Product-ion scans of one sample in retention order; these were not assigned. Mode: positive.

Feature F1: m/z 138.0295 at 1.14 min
78.0009 (42), 79.0090 (28), 80.0176 (2), 91.9929 (2), 92.0201 (2), 94.0065 (2), 95.0041 (1), 96.0137 (19), 105.9997 (2), 108.0151 (9), 109.0234 (3), 110.0318 (2), 119.0083 (10), 124.0126 (9), 126.0024 (1), 136.0135 (3), 136.0371 (6), 138.0294 (100)

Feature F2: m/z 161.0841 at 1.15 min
91.0231 (5), 103.0252 (3), 105.0152 (1), 105.0404 (3), 115.0263 (19), 116.0304 (3), 117.0407 (22), 118.0419 (3), 127.0284 (5), 128.0258 (4), 129.0296 (1), 132.0542 (1), 142.0407 (3), 143.0480 (42), 144.0558 (100), 145.0589 (9), 155.0369 (14), 156.0409 (1)

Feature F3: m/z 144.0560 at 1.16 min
77.0057 (5), 89.0077 (5), 90.0157 (7), 91.0231 (30), 92.0274 (3), 103.0247 (5), 104.0198 (3), 105.0154 (3), 115.0262 (77), 116.0314 (16), 117.0310 (52), 118.0370 (7), 126.0191 (3), 127.0276 (16), 128.0239 (13), 129.0303 (4), 142.0398 (17), 144.0555 (100)

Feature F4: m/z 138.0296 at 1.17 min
78.0011 (47), 79.0090 (31), 80.0163 (5), 81.0192 (1), 93.0268 (2), 95.0069 (2), 96.0142 (19), 105.9995 (3), 108.0158 (13), 109.0230 (2), 110.0310 (2), 111.0027 (1), 119.0085 (4), 124.0121 (10), 125.0164 (1), 136.0140 (2), 136.0370 (1), 138.0295 (100)

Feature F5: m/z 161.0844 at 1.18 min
91.0233 (5), 103.0248 (3), 105.0404 (3), 115.0262 (18), 116.0298 (3), 117.0412 (22), 118.0405 (3), 127.0277 (5), 128.0246 (4), 129.0291 (1), 132.0551 (2), 142.0405 (3), 143.0481 (41), 144.0559 (100), 145.0590 (10), 146.0357 (1), 155.0365 (13), 156.0406 (1)

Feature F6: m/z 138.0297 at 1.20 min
78.0011 (44), 79.0084 (26), 80.0159 (5), 92.0183 (1), 93.0264 (1), 94.0341 (2), 95.0060 (3), 96.0141 (15), 106.0008 (2), 108.0153 (13), 109.0231 (3), 110.0298 (2), 111.0024 (1), 119.0082 (2), 124.0128 (12), 136.0121 (3), 136.0345 (1), 138.0295 (100)

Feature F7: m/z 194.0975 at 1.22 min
77.0057 (5), 79.0216 (12), 95.0192 (3), 103.0249 (18), 104.0292 (1), 105.0165 (4), 105.0408 (100), 106.0436 (5), 133.0500 (1), 134.0706 (2), 135.0658 (3), 161.0842 (3), 179.0966 (2)

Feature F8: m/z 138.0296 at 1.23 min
78.0010 (44), 79.0089 (31), 80.0167 (4), 92.0189 (1), 93.9986 (1), 94.0348 (1), 95.0068 (3), 96.0141 (17), 97.0191 (1), 105.9988 (2), 108.0163 (15), 109.0204 (1), 110.0306 (1), 111.0038 (1), 119.0058 (1), 124.0124 (11), 136.0128 (2), 138.0292 (100)

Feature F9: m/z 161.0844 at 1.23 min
91.0235 (5), 103.0248 (2), 115.0262 (20), 116.0297 (3), 117.0410 (22), 118.0399 (3), 127.0278 (5), 128.0244 (4), 129.0298 (1), 142.0402 (3), 143.0481 (42), 144.0559 (100), 145.0592 (10), 155.0367 (13), 156.0387 (1)

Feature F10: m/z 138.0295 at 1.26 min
77.0060 (1), 78.0012 (32), 79.0086 (19), 80.0156 (4), 91.0224 (1), 92.0202 (2), 93.0260 (1), 95.0079 (2), 95.0337 (1), 96.0141 (14), 97.0178 (2), 106.0008 (3), 108.0148 (16), 109.0178 (2), 110.0298 (3), 124.0122 (9), 136.0137 (3), 138.0294 (100)

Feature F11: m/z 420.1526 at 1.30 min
127.0058 (100), 128.0088 (10), 129.0017 (4), 144.0555 (21), 145.0400 (6), 161.0374 (5), 173.0370 (5), 191.0505 (4), 269.0773 (4), 284.1017 (5), 290.0710 (5), 317.0839 (71), 318.0867 (15), 319.0855 (4), 333.0802 (4), 376.1595 (58), 377.1628 (14), 378.1567 (4)

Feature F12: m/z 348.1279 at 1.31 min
91.0234 (19), 105.0406 (21), 119.0222 (19), 124.9908 (5), 125.9981 (47), 127.0052 (17), 144.0557 (35), 145.0596 (6), 183.0703 (16), 184.0751 (7), 185.0773 (100), 186.0803 (10), 217.0617 (14), 231.1322 (14), 245.0581 (69), 246.0604 (7), 261.0551 (5), 304.1361 (19)

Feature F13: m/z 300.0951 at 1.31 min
105.0408 (40), 110.0318 (13), 128.0442 (14), 136.0360 (47), 144.0050 (13), 156.0422 (28), 157.0130 (16), 174.0563 (16), 185.0469 (24), 195.0914 (22), 197.0525 (18), 202.0532 (24), 230.0489 (100), 231.0526 (13), 239.0655 (72), 257.0768 (14), 281.1351 (15), 300.0950 (35)

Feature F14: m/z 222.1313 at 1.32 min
77.0058 (2), 79.0209 (5), 83.0168 (1), 91.0234 (1), 103.0251 (10), 105.0157 (2), 105.0407 (100), 106.0441 (6), 117.0419 (2), 120.0528 (3), 134.0715 (3), 141.0450 (2), 144.0560 (6), 158.0737 (1), 160.0905 (2), 204.1191 (12), 205.1208 (1)

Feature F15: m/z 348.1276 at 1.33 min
91.0235 (17), 98.9842 (5), 105.0414 (21), 119.0220 (23), 125.9977 (46), 127.0058 (18), 144.0559 (26), 183.0704 (21), 184.0747 (6), 185.0776 (100), 186.0778 (8), 187.0743 (6), 217.0608 (15), 231.1320 (11), 245.0576 (57), 246.0624 (9), 261.0521 (7), 304.1338 (15)

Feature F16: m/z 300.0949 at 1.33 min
105.0408 (39), 136.0364 (39), 156.0424 (15), 157.0134 (18), 174.0535 (17), 185.0470 (21), 186.0542 (12), 195.0910 (14), 197.0510 (18), 202.0524 (29), 211.0697 (23), 230.0486 (100), 231.0509 (13), 239.0647 (84), 257.0762 (16), 281.1344 (22), 298.1717 (18), 300.0951 (40)

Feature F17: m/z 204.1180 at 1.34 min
70.0302 (5), 79.0208 (5), 91.0225 (7), 103.0240 (14), 105.0405 (100), 106.0427 (5), 117.0418 (4), 118.0364 (12), 121.0372 (5), 132.0543 (6), 134.0332 (10), 143.0461 (5), 144.0553 (8), 146.0358 (9), 158.0936 (10), 160.0408 (5), 186.0716 (11), 204.1158 (8)

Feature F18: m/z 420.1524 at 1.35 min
117.0429 (4), 125.9976 (5), 127.0060 (100), 128.0085 (7), 129.0026 (5), 144.0563 (9), 145.0396 (5), 161.0366 (6), 173.0378 (4), 269.0767 (5), 284.1035 (5), 290.0716 (5), 317.0844 (66), 318.0874 (15), 319.0860 (4), 376.1596 (51), 377.1624 (13), 378.1638 (4)

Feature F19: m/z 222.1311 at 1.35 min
77.0062 (2), 79.0215 (7), 83.0173 (2), 91.0231 (1), 95.0183 (2), 103.0251 (10), 104.0286 (1), 105.0168 (3), 105.0406 (100), 106.0445 (6), 117.0412 (1), 120.0538 (4), 134.0707 (4), 144.0563 (2), 160.0878 (2), 204.1195 (14)

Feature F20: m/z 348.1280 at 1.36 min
91.0233 (23), 105.0409 (21), 119.0218 (18), 125.9981 (42), 127.0057 (22), 144.0560 (14), 183.0706 (18), 184.0760 (8), 185.0774 (100), 186.0813 (10), 187.0736 (5), 194.0981 (4), 217.0607 (12), 231.1313 (7), 245.0580 (74), 246.0616 (10), 261.0529 (7), 304.1352 (19)

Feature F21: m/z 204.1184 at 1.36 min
70.0320 (9), 79.0214 (6), 91.0233 (8), 93.0416 (6), 103.0231 (7), 105.0404 (100), 106.0449 (9), 115.0265 (7), 118.0375 (10), 134.0357 (7), 141.0444 (5), 146.0342 (7), 158.0949 (12), 160.0379 (8), 161.0478 (5), 170.0363 (5), 178.0304 (7), 186.0707 (8)

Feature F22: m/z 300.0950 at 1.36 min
105.0408 (29), 121.0379 (17), 128.0451 (17), 136.0379 (12), 156.0430 (14), 157.0125 (13), 174.0511 (12), 185.0471 (28), 195.0919 (14), 197.0509 (22), 202.0515 (22), 211.0670 (26), 230.0488 (78), 239.0649 (100), 281.1353 (14), 285.0747 (12), 298.1687 (20), 300.0955 (21)

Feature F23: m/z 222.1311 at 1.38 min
79.0216 (6), 91.0254 (1), 103.0246 (10), 105.0174 (2), 105.0407 (100), 106.0438 (7), 117.0422 (2), 120.0534 (2), 134.0709 (2), 141.0453 (1), 144.0556 (2), 158.0727 (1), 160.0895 (2), 186.1058 (1), 204.1193 (14), 205.1210 (2)

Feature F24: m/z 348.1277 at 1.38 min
91.0237 (18), 105.0409 (24), 119.0222 (23), 125.9976 (50), 127.0048 (24), 141.9941 (5), 144.0564 (5), 183.0708 (18), 184.0767 (9), 185.0773 (100), 186.0810 (12), 194.0975 (8), 217.0608 (13), 245.0582 (69), 246.0615 (10), 247.0583 (5), 261.0540 (9), 304.1352 (21)

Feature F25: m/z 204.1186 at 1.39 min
70.0317 (13), 79.0216 (9), 91.0223 (7), 98.0661 (6), 103.0250 (15), 105.0409 (100), 106.0429 (6), 117.0319 (8), 118.0378 (8), 141.0440 (4), 144.0553 (6), 146.0347 (6), 158.0949 (13), 160.0383 (7), 161.0475 (5), 185.0862 (8), 186.0704 (6), 204.1159 (8)

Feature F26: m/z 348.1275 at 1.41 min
91.0233 (17), 105.0407 (20), 119.0215 (16), 124.9902 (4), 125.9976 (36), 127.0055 (17), 183.0706 (14), 184.0745 (7), 185.0772 (100), 186.0790 (9), 187.0738 (3), 194.0967 (6), 217.0606 (13), 245.0574 (70), 246.0617 (8), 247.0555 (4), 261.0529 (8), 304.1350 (15)

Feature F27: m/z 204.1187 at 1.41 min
70.0308 (15), 79.0207 (6), 83.0173 (5), 98.0672 (5), 103.0247 (18), 105.0149 (10), 105.0409 (100), 117.0446 (5), 118.0387 (6), 130.0371 (4), 143.0515 (4), 144.0589 (6), 146.0361 (4), 158.0725 (5), 158.0948 (11), 160.0377 (6), 185.0863 (9), 204.1164 (10)

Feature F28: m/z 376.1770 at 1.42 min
105.0407 (50), 125.0443 (4), 127.0059 (11), 130.0228 (19), 130.0601 (5), 144.0549 (6), 194.0955 (7), 198.0948 (4), 200.1071 (4), 230.1229 (4), 247.1281 (100), 248.1300 (13), 261.1436 (11), 273.0565 (6), 317.0835 (6), 359.1514 (32), 360.1516 (6), 376.1774 (35)

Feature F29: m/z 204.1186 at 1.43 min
70.0320 (14), 79.0217 (7), 83.0164 (4), 98.0681 (5), 103.0246 (10), 105.0406 (100), 115.0278 (4), 118.0370 (5), 120.0534 (7), 132.0523 (4), 141.0428 (4), 144.0563 (4), 145.0625 (4), 146.0345 (7), 158.0938 (5), 160.0883 (4), 185.0862 (4), 204.1180 (11)

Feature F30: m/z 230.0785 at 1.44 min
86.0654 (8), 88.0075 (9), 91.0244 (9), 94.0221 (12), 99.9924 (9), 105.0404 (26), 116.0439 (9), 127.0048 (100), 131.0318 (9), 144.0767 (9), 148.0738 (8), 158.0616 (8), 159.0649 (11), 182.1442 (11), 185.0901 (9), 186.0835 (18), 214.1158 (25), 228.1529 (11)

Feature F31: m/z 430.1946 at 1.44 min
86.0660 (5), 127.0058 (34), 185.0771 (5), 186.0826 (6), 267.1012 (7), 291.1026 (9), 309.1146 (74), 310.1164 (16), 311.1105 (5), 325.1122 (6), 327.1263 (100), 328.1291 (18), 329.1253 (9), 335.0948 (8), 353.1070 (12), 368.1885 (12), 386.2023 (37), 387.2065 (8)

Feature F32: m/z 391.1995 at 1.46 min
113.0789 (12), 115.0263 (7), 116.0427 (12), 164.0843 (16), 194.0976 (8), 212.1098 (18), 216.1049 (7), 230.1215 (100), 231.1274 (15), 248.1325 (6), 269.0599 (45), 270.0621 (9), 307.1525 (42), 308.1575 (7), 309.1675 (11), 346.1480 (9), 355.1767 (34), 356.1805 (7)

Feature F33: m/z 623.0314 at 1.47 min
289.9300 (6), 331.9429 (8), 351.9510 (4), 373.9533 (5), 393.9631 (17), 413.9692 (12), 415.9668 (12), 455.9806 (14), 457.9805 (4), 475.9881 (23), 477.9846 (28), 478.9854 (5), 540.0035 (81), 541.0081 (7), 558.0137 (24), 623.0320 (100)

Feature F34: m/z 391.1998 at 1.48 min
113.0792 (11), 115.0259 (8), 116.0427 (11), 164.0842 (13), 194.0976 (10), 212.1099 (15), 229.1368 (9), 230.1216 (100), 231.1268 (14), 242.0851 (7), 269.0598 (46), 270.0630 (10), 307.1525 (38), 309.1671 (9), 346.1469 (9), 355.1765 (28), 356.1808 (6), 373.1875 (7)

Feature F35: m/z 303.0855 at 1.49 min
105.0403 (13), 127.0060 (4), 144.0560 (9), 146.0362 (4), 162.0324 (4), 197.0516 (23), 198.0571 (6), 204.0460 (6), 211.0687 (20), 212.0715 (5), 224.0520 (4), 239.0651 (100), 240.0686 (12), 241.0776 (5), 257.0762 (18), 267.0613 (14), 285.0732 (19), 303.0840 (30)

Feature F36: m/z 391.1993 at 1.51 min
105.0412 (7), 113.0792 (11), 116.0422 (10), 124.9901 (7), 164.0843 (16), 170.0594 (7), 194.0983 (12), 212.1102 (13), 229.1371 (7), 230.1215 (100), 231.1265 (15), 269.0596 (52), 270.0626 (12), 307.1529 (40), 309.1689 (8), 346.1483 (9), 355.1763 (29), 373.1856 (7)

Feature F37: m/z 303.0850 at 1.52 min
105.0408 (12), 127.0064 (3), 144.0556 (5), 146.0362 (5), 162.0321 (6), 185.0768 (3), 196.0550 (3), 197.0514 (22), 198.0546 (4), 204.0449 (5), 211.0682 (21), 239.0648 (100), 240.0675 (14), 241.0787 (4), 257.0760 (17), 267.0613 (12), 285.0736 (17), 303.0842 (30)

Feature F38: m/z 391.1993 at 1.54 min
105.0410 (9), 113.0794 (11), 115.0260 (7), 116.0427 (8), 164.0842 (13), 194.0975 (14), 212.1096 (16), 229.1376 (7), 230.1215 (100), 231.1283 (17), 248.1330 (6), 269.0594 (40), 270.0635 (7), 307.1532 (34), 308.1568 (7), 309.1677 (6), 346.1489 (7), 355.1757 (24)

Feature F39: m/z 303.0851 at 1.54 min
105.0407 (12), 144.0573 (4), 160.0523 (3), 162.0327 (7), 186.0340 (3), 196.0561 (5), 197.0514 (19), 198.0561 (5), 204.0450 (6), 211.0674 (19), 212.0728 (3), 239.0652 (100), 240.0679 (13), 241.0801 (3), 257.0761 (17), 267.0611 (11), 285.0730 (15), 303.0840 (32)

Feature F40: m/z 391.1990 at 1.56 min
105.0401 (11), 113.0783 (7), 116.0418 (10), 164.0847 (14), 170.0588 (5), 194.0975 (13), 212.1102 (20), 229.1385 (6), 230.1214 (100), 231.1272 (22), 242.0873 (5), 269.0595 (26), 270.0628 (6), 307.1527 (40), 308.1559 (8), 337.1654 (5), 355.1761 (30), 373.1879 (7)

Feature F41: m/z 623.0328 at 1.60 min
289.9311 (5), 291.9234 (4), 331.9471 (6), 351.9507 (6), 373.9563 (4), 393.9623 (14), 413.9699 (11), 415.9648 (11), 455.9819 (16), 457.9747 (4), 475.9872 (16), 477.9830 (28), 540.0028 (82), 541.0083 (10), 558.0143 (26), 623.0314 (100)

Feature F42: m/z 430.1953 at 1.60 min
105.0414 (6), 127.0058 (16), 185.0747 (7), 216.1034 (6), 291.1033 (12), 309.1155 (82), 310.1181 (24), 311.1115 (4), 327.1262 (100), 328.1285 (21), 329.1269 (10), 335.0965 (7), 343.1236 (8), 343.1561 (5), 353.1078 (7), 368.1928 (11), 386.2024 (41), 387.2071 (10)

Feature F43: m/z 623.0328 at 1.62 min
289.9308 (4), 291.9256 (5), 331.9424 (8), 351.9492 (5), 353.9463 (4), 393.9629 (15), 413.9683 (10), 415.9637 (11), 455.9818 (13), 457.9786 (7), 475.9906 (16), 477.9846 (34), 478.9792 (4), 540.0034 (85), 541.0101 (9), 558.0148 (30), 559.0182 (4), 623.0325 (100)

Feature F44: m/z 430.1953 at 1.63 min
120.0541 (6), 124.9894 (6), 127.0058 (18), 150.0679 (5), 185.0752 (5), 291.1026 (10), 309.1146 (67), 310.1169 (12), 311.1168 (4), 327.1260 (100), 328.1290 (22), 329.1216 (7), 343.1236 (5), 343.1531 (5), 353.1057 (5), 368.1906 (10), 386.2026 (33), 387.2067 (7)

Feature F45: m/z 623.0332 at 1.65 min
125.9641 (4), 289.9289 (5), 331.9436 (12), 351.9511 (9), 353.9462 (4), 393.9621 (17), 413.9698 (14), 415.9648 (13), 455.9846 (17), 457.9793 (6), 475.9901 (16), 477.9850 (36), 540.0033 (91), 541.0054 (9), 558.0140 (25), 623.0305 (100)

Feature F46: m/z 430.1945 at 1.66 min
124.9903 (7), 127.0058 (21), 185.0788 (7), 275.1608 (7), 291.1047 (6), 309.1144 (79), 310.1177 (12), 311.1194 (6), 327.1262 (100), 328.1299 (24), 329.1225 (6), 335.0967 (5), 343.1579 (7), 353.1076 (7), 368.1901 (10), 386.2042 (27), 387.2016 (5), 388.2101 (5)

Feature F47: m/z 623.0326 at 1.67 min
289.9272 (5), 290.9117 (5), 291.9262 (5), 331.9426 (7), 351.9510 (7), 393.9624 (21), 413.9697 (9), 415.9648 (8), 455.9815 (14), 475.9887 (19), 477.9851 (26), 540.0040 (85), 541.0073 (6), 558.0163 (27), 623.0321 (100)

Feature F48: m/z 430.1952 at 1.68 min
105.0416 (8), 124.9910 (7), 127.0059 (17), 186.0858 (4), 275.1633 (5), 291.1041 (12), 309.1145 (76), 310.1183 (14), 311.1137 (4), 327.1261 (100), 328.1297 (20), 329.1267 (5), 335.0943 (6), 343.1218 (5), 353.1053 (5), 368.1910 (13), 386.2033 (34), 387.2089 (6)

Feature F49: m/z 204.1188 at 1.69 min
70.0313 (28), 77.0060 (3), 79.0218 (9), 83.0154 (3), 91.0240 (5), 95.0572 (3), 98.0656 (4), 103.0241 (17), 105.0154 (3), 105.0409 (100), 106.0435 (4), 115.0265 (5), 118.0371 (3), 134.0699 (4), 144.0541 (5), 158.0930 (8), 160.0881 (5), 187.0714 (4)

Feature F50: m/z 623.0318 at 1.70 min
289.9298 (5), 331.9454 (8), 333.9386 (5), 351.9502 (5), 393.9632 (18), 413.9680 (13), 415.9664 (9), 455.9822 (12), 457.9754 (5), 475.9888 (14), 477.9841 (35), 478.9749 (4), 540.0034 (84), 541.0074 (8), 558.0150 (24), 559.0153 (4), 623.0322 (100)

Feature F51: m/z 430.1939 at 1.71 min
124.9902 (6), 127.0058 (17), 267.1020 (5), 275.1649 (6), 291.1021 (13), 309.1155 (66), 310.1170 (14), 327.1268 (100), 328.1287 (22), 329.1215 (6), 335.0927 (6), 343.1249 (7), 343.1576 (10), 353.1063 (9), 368.1949 (9), 371.1149 (6), 386.2024 (37), 387.2043 (6)

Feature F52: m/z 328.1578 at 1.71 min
95.0298 (17), 105.0403 (15), 120.0534 (9), 125.9974 (36), 127.0052 (56), 163.0995 (27), 168.1167 (16), 180.0618 (8), 185.0773 (41), 194.0969 (10), 196.0838 (8), 197.0924 (15), 223.1610 (9), 225.0884 (100), 226.0901 (12), 241.0851 (7), 284.1670 (26), 326.1676 (8)

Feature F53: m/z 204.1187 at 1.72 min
70.0316 (31), 77.0056 (5), 79.0228 (7), 84.9956 (5), 95.0196 (4), 98.0645 (3), 103.0252 (16), 105.0404 (100), 106.0429 (5), 107.0551 (3), 117.0435 (3), 118.0374 (5), 119.0436 (3), 127.0063 (3), 132.0566 (6), 134.0681 (3), 158.0938 (4), 204.1194 (8)

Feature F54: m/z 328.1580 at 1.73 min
95.0301 (17), 105.0417 (16), 116.0426 (9), 125.9986 (37), 127.0057 (75), 142.9999 (8), 154.0323 (8), 163.0986 (29), 168.1163 (17), 185.0775 (60), 194.0965 (8), 196.0778 (8), 197.0908 (22), 225.0873 (100), 226.0907 (13), 229.1362 (8), 241.0834 (13), 284.1656 (37)

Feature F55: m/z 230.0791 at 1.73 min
70.0306 (15), 98.9450 (13), 99.9926 (13), 105.0406 (18), 116.0419 (16), 127.0053 (100), 132.0509 (13), 133.0639 (19), 143.0014 (12), 144.0571 (14), 169.0572 (10), 173.0742 (19), 182.0650 (11), 186.0823 (94), 187.0633 (10), 187.0886 (13), 201.0799 (14), 214.1145 (100)

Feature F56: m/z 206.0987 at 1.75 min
70.0306 (60), 71.0340 (3), 77.0034 (5), 79.0210 (7), 95.0183 (5), 95.0509 (4), 98.0654 (3), 103.0235 (11), 105.0181 (6), 105.0407 (100), 106.0429 (10), 118.0376 (5), 132.0542 (3), 144.0553 (4), 160.0891 (8), 161.0420 (3), 204.1189 (7), 206.0997 (6)

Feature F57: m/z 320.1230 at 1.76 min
99.0138 (17), 105.0407 (37), 125.9974 (15), 127.0055 (25), 128.0447 (19), 130.0228 (14), 144.0774 (13), 156.0423 (25), 185.0770 (100), 186.0831 (35), 188.0510 (18), 200.0758 (18), 222.1328 (17), 232.1166 (20), 276.1306 (28), 279.1028 (19), 301.1046 (14), 302.1107 (20)

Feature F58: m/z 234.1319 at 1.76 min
91.0234 (2), 105.0411 (3), 118.0372 (3), 132.0554 (16), 133.0629 (29), 134.0672 (3), 144.0566 (7), 146.0713 (3), 147.0802 (3), 158.0482 (3), 159.0638 (2), 173.0713 (5), 186.0810 (21), 187.0844 (3), 214.1155 (25), 215.1185 (3), 232.1274 (33), 234.1315 (100)

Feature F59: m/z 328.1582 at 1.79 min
70.0315 (14), 105.0435 (9), 125.9979 (32), 127.0058 (63), 152.0838 (8), 163.1001 (29), 168.1156 (22), 185.0778 (51), 196.0774 (11), 197.0903 (13), 219.0965 (10), 223.1620 (17), 225.0886 (100), 226.0899 (20), 229.1388 (8), 241.0828 (12), 280.1530 (12), 284.1657 (32)

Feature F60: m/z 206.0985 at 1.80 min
70.0310 (100), 79.0200 (6), 91.0234 (13), 93.0261 (8), 98.0674 (6), 103.0250 (22), 105.0144 (7), 105.0406 (94), 106.0409 (9), 107.0569 (5), 117.0441 (7), 118.0374 (10), 124.9621 (6), 142.0428 (6), 146.0346 (10), 158.0935 (9), 160.0872 (7), 188.0527 (5)

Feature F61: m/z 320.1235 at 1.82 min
99.0140 (30), 105.0413 (54), 125.9973 (48), 127.0076 (30), 144.0563 (28), 156.0423 (56), 185.0784 (100), 186.0828 (35), 188.0504 (41), 200.0727 (23), 230.0519 (20), 250.1266 (28), 276.1320 (26), 301.1041 (21), 302.1102 (55), 318.1105 (27), 318.1739 (22), 320.1200 (21)

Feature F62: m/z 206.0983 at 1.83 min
70.0310 (100), 79.0210 (10), 98.0672 (6), 103.0254 (14), 105.0409 (56), 106.0437 (12), 118.0401 (7), 119.0555 (5), 120.0529 (6), 128.0385 (8), 134.0690 (4), 144.0570 (6), 146.0365 (5), 146.0731 (5), 151.0074 (5), 158.0924 (6), 160.0885 (14), 206.0988 (10)

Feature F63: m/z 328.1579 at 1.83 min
95.0295 (12), 105.0411 (8), 124.9894 (8), 125.9977 (28), 127.0062 (66), 128.0103 (9), 154.0331 (6), 163.0996 (36), 168.1162 (22), 185.0766 (38), 186.0806 (8), 196.0796 (10), 197.0897 (20), 225.0875 (100), 226.0897 (9), 241.0863 (11), 280.1529 (7), 284.1659 (21)

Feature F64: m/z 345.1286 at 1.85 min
105.0407 (42), 117.0290 (9), 124.9897 (12), 127.0088 (8), 147.9965 (12), 181.0782 (7), 183.0671 (7), 185.0763 (11), 187.0996 (8), 209.0755 (59), 210.0787 (12), 242.0577 (100), 301.1371 (10), 325.1284 (7), 329.1028 (11), 329.1383 (11), 343.1374 (11), 343.1769 (16)

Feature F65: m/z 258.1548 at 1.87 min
79.0222 (17), 84.9277 (10), 84.9959 (100), 98.0283 (10), 98.9435 (17), 99.0113 (10), 104.0767 (21), 105.0407 (51), 121.0382 (11), 124.0095 (11), 170.0380 (12), 172.9928 (11), 179.0840 (10), 188.0486 (10), 198.0710 (15), 199.0773 (12), 241.0823 (11), 258.1518 (20)

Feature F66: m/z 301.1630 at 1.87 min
86.0647 (7), 98.0663 (12), 105.0404 (21), 116.0425 (7), 156.0539 (6), 158.0939 (100), 159.0968 (7), 177.0797 (11), 185.1082 (7), 195.0094 (8), 195.0909 (12), 209.0256 (9), 237.1405 (6), 255.1544 (20), 267.0989 (5), 281.1327 (16), 286.1294 (9), 299.1827 (10)

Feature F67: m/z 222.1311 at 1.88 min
77.0037 (5), 79.0210 (6), 91.0223 (3), 95.0185 (2), 103.0245 (12), 105.0169 (4), 105.0408 (100), 106.0447 (7), 117.0419 (4), 120.0531 (6), 125.9969 (3), 127.0072 (4), 131.0233 (3), 134.0715 (3), 149.0356 (5), 164.0193 (2), 204.1188 (16), 205.1216 (2)

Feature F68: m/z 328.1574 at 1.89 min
105.0421 (13), 121.0484 (6), 125.9972 (32), 127.0057 (73), 129.0024 (6), 163.1012 (27), 166.0629 (6), 168.1157 (16), 185.0771 (45), 186.0832 (6), 196.0773 (7), 197.0909 (21), 225.0879 (100), 226.0901 (15), 241.0844 (13), 280.1525 (10), 284.1665 (32), 328.1530 (6)

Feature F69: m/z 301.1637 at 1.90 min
86.0650 (7), 98.0666 (9), 102.0252 (7), 105.0411 (13), 116.0425 (6), 128.0432 (7), 158.0935 (100), 159.0948 (10), 185.0773 (6), 185.1069 (8), 195.0082 (7), 195.0945 (16), 198.0598 (5), 237.1415 (6), 255.1551 (16), 281.1362 (8), 286.1276 (7), 299.1830 (13)

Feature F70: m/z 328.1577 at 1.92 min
105.0409 (11), 124.9903 (8), 125.9974 (27), 127.0065 (62), 128.0072 (9), 154.0347 (6), 163.0997 (28), 164.1036 (10), 168.1166 (11), 185.0758 (45), 196.0782 (6), 197.0922 (15), 225.0890 (100), 226.0912 (11), 227.0836 (6), 241.0827 (13), 280.1541 (7), 284.1667 (26)

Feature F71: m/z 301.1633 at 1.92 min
86.0649 (11), 98.0663 (13), 105.0402 (21), 116.0426 (14), 121.0387 (9), 127.0059 (8), 158.0942 (100), 159.0977 (9), 185.1082 (10), 195.0930 (16), 196.0781 (8), 209.0537 (7), 255.1549 (27), 281.1340 (16), 281.1765 (8), 283.0905 (9), 286.1296 (10), 299.1848 (14)

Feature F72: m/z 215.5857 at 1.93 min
99.0384 (26), 109.0365 (17), 127.0059 (100), 144.0418 (23), 144.0561 (35), 151.0076 (26), 154.0275 (18), 164.0166 (21), 165.0242 (50), 169.0555 (20), 171.0683 (24), 186.0851 (21), 189.0314 (17), 191.0428 (29), 196.0751 (16), 199.1040 (81), 203.0442 (32), 204.0526 (28)

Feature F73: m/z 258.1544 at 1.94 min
84.9969 (100), 85.9998 (9), 86.0622 (7), 98.9539 (9), 104.0803 (8), 105.0407 (42), 124.0140 (16), 124.9725 (14), 134.0327 (7), 144.0564 (9), 144.0757 (7), 160.0526 (7), 168.1178 (9), 171.0412 (14), 188.0343 (7), 244.1006 (8), 256.1582 (9), 258.1516 (16)

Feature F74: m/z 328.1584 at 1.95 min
70.0308 (9), 105.0403 (13), 125.9977 (31), 127.0058 (66), 163.1008 (49), 168.1156 (37), 185.0776 (36), 186.0794 (7), 196.0823 (7), 197.0927 (20), 225.0882 (100), 226.0927 (13), 241.0848 (9), 267.1177 (12), 280.1514 (18), 284.1642 (28), 311.1492 (7), 326.1617 (8)

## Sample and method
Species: Clitocybe nebularis
Mass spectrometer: impact HD
Sample: setting: wild collected, mushroom festival, rural; extract: methanol; material: mushroom fruiting body tissue
Project: Mount Pisgah Mushrooms 2019 Samples
Keywords: Mushrooms, Mount Pisgah
